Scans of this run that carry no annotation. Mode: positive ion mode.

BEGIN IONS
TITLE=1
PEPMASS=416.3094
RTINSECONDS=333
85.034 100
95.090 18
107.091 26
119.089 22
121.106 21
133.105 18
135.122 20
144.106 26
145.105 28
147.121 33
159.120 30
161.137 23
171.120 14
173.138 24
177.167 19
213.168 27
255.215 22
259.195 44
297.209 19
397.312 91
398.316 29
414.318 15
END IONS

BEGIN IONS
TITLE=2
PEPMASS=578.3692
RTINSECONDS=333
505.336 100
506.340 22
507.342 4
END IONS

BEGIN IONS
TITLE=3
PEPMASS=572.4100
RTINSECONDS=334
103.080 18
117.096 8
131.075 100
132.078 7
175.137 5
189.116 7
505.336 34
END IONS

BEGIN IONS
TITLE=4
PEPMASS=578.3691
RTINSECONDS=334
505.336 100
506.340 22
507.342 5
END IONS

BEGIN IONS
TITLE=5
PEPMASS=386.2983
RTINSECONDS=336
81.076 26
83.091 15
85.034 11
95.091 100
96.095 9
97.107 14
109.106 91
110.110 11
123.122 26
144.106 25
145.107 9
155.090 19
165.168 49
173.099 11
183.121 15
183.179 69
210.144 10
229.112 14
311.204 21
325.219 10
369.244 50
370.245 13
END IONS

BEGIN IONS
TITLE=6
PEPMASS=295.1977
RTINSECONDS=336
81.075 9
95.089 6
105.074 5
109.106 4
123.049 100
124.052 8
134.067 4
135.122 5
137.064 10
145.105 4
147.124 6
154.079 7
163.079 8
174.095 14
191.063 5
203.115 14
209.076 5
277.183 7
END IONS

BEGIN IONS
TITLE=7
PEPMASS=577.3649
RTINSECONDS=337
505.336 32
506.341 9
507.343 1
577.357 100
END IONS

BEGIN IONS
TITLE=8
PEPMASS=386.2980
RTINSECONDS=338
95.091 60
109.106 53
123.122 19
155.090 32
157.104 21
159.121 22
165.168 28
169.105 19
173.100 43
183.121 60
183.178 26
195.121 20
197.136 23
209.136 24
210.143 48
211.151 18
311.203 78
312.206 20
351.235 22
369.244 100
370.249 25
386.293 92
END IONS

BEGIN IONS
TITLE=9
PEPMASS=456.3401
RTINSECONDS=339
85.034 22
95.091 3
107.090 3
109.106 3
121.106 11
133.105 3
135.121 10
144.106 9
147.121 4
149.100 9
149.137 5
159.120 3
161.137 4
165.132 3
189.131 3
241.199 3
259.208 5
277.219 25
278.223 6
361.239 6
379.250 8
456.334 100
END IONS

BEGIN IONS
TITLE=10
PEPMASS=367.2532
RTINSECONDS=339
72.087 9
91.060 8
93.075 9
107.089 10
117.076 5
121.107 6
131.091 6
133.107 6
135.122 6
147.119 6
149.101 5
163.151 5
209.119 5
233.060 5
334.314 27
351.337 8
365.163 5
365.232 14
365.271 20
367.248 100
END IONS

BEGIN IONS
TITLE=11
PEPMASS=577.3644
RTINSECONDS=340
85.033 4
123.048 4
144.106 1
333.245 11
334.246 3
435.277 4
436.281 1
494.350 35
495.353 16
496.356 3
503.319 2
505.337 34
506.340 8
507.344 2
575.339 5
577.358 100
END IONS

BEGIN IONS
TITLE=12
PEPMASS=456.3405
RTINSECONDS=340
85.034 42
95.091 6
107.090 6
109.106 4
119.090 3
121.106 12
133.106 5
135.121 15
144.106 14
147.121 7
149.100 10
149.137 6
159.120 3
161.137 5
165.132 3
175.152 3
259.210 6
277.219 27
278.223 6
361.240 7
379.250 9
456.334 100
END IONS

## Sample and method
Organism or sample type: Mus musculus
MS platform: impact
Infection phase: post
Health: Chagas disease (infected)
Extract: 50% methanol
Method: LC-MS C18 positive ESI, maXis Impact
Latitude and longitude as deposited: 32.84 N, 117.26 W
Material: feces
Time: day 17 post-infection
Treatment: Trypanosoma cruzi infection (CL+Luc)
